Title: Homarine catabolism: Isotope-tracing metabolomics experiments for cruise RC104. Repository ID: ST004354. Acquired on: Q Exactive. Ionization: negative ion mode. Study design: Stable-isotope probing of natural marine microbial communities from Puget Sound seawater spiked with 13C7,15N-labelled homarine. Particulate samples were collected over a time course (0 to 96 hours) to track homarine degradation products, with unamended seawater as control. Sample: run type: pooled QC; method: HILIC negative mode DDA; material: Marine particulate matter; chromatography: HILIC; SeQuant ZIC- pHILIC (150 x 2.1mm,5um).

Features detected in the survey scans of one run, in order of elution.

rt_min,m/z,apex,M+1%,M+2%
11.06,153.8675,1.6e4,-,-
11.06,228.0694,1.4e4,-,-
11.06,174.0762,1.2e4,-,-
11.08,286.1060,7.8e4,-,-
11.08,96.9531,3.9e4,-,-
11.08,68.0129,3.7e4,-,-
11.08,165.0396,1.6e4,-,-
11.08,215.8592,1.4e4,-,-
11.10,95.9564,3.7e4,-,-
11.10,136.8796,2.9e4,-,-
11.10,187.8826,2.7e4,-,-
11.10,205.8489,2.0e4,-,-
11.10,97.9727,1.7e4,-,-
11.12,206.8453,7.9e4,-,-
11.12,190.8763,6.2e4,23,-
11.12,136.0504,5.2e4,-,-
11.12,122.0348,4.5e4,-,-
11.12,93.0081,3.0e4,-,-
11.12,240.7891,2.5e4,-,-
11.12,169.9164,2.5e4,-,-
11.12,147.0665,2.4e4,-,-
11.12,125.0344,2.2e4,-,-
11.12,99.0183,2.2e4,-,-
11.12,242.7862,2.0e4,-,-
11.12,108.0190,1.8e4,-,-
11.12,72.9918,1.7e4,-,-
11.12,161.0448,1.5e4,-,-
11.12,111.0551,1.4e4,-,-
11.12,140.9181,1.3e4,-,-
11.13,61.1150,9.6e4,-,-
11.13,61.0170,9.5e4,-,-
11.13,216.8557,3.7e4,-,-
11.13,96.9859,2.5e4,-,-
11.13,157.0510,2.3e4,-,-
11.13,136.0320,1.8e4,-,-
11.13,185.9270,1.2e4,-,-
11.16,168.9156,9.2e4,-,-
11.16,170.9127,8.1e4,-,-
11.16,186.8818,7.4e4,-,-
11.16,214.8585,6.7e4,-,-
11.16,78.9176,5.9e4,-,-
11.16,208.8424,5.7e4,20,-
11.16,120.0555,4.7e4,-,-
11.16,110.0347,3.5e4,-,-
11.16,96.9600,3.0e4,-,-
11.16,96.9182,3.0e4,-,-
11.16,171.0666,3.0e4,-,-
11.16,132.0290,1.7e4,-,-
11.18,93.9594,9.5e4,-,-
11.18,222.8143,7.5e4,-,-
11.18,228.8058,4.3e4,-,-
11.18,96.9753,3.8e4,-,-
11.18,216.0355,2.7e4,-,-
11.18,223.8152,2.5e4,-,-
11.18,207.8459,2.2e4,-,-
11.18,168.8837,2.0e4,-,-
11.18,284.7674,2.0e4,-,-
11.18,222.8229,1.4e4,-,-
11.18,202.8596,1.3e4,-,-
11.20,96.9532,4.4e4,-,-
11.20,189.8798,3.0e4,-,-
11.22,110.9332,7.5e4,-,-
11.22,166.8343,4.9e4,-,-
11.22,186.8904,2.7e4,-,-
11.22,227.8093,2.5e4,-,-
11.22,170.8808,2.4e4,-,-
11.22,115.9196,2.2e4,-,-
11.22,193.0168,2.1e4,-,-
11.22,76.9577,1.9e4,-,-
11.22,150.9175,1.6e4,-,-
11.23,204.8480,5.5e4,-,-
11.23,61.1154,3.6e4,-,-
11.23,184.8933,3.5e4,-,-
11.23,163.0424,3.3e4,-,-
11.23,63.9994,3.0e4,-,-
11.23,173.8281,2.4e4,-,-
11.23,171.9135,1.8e4,-,-
11.23,186.9238,1.4e4,-,-
11.25,219.9276,4.0e4,-,-
11.25,115.0388,3.1e4,-,-
11.27,96.9759,5.1e4,-,-
11.27,96.9622,4.1e4,-,-
11.27,164.8369,3.7e4,-,-
11.27,61.0255,1.7e4,-,-
11.27,153.9473,1.4e4,-,-
11.29,166.8348,6.5e4,-,-
11.29,74.9606,4.5e4,-,-
11.29,168.8311,3.2e4,-,-
11.29,204.8566,1.9e4,-,-
11.29,118.9504,1.7e4,-,-
11.29,230.9010,1.6e4,-,-
11.29,105.9881,1.3e4,-,-
11.29,244.8730,1.3e4,-,-
11.31,158.8457,3.2e4,-,-
11.31,161.8414,2.7e4,-,-
11.31,226.9066,2.6e4,-,-
11.31,176.8251,2.5e4,-,-
11.31,172.9100,2.4e4,-,-
11.31,171.8332,1.4e4,-,-
11.31,159.8442,1.3e4,-,-
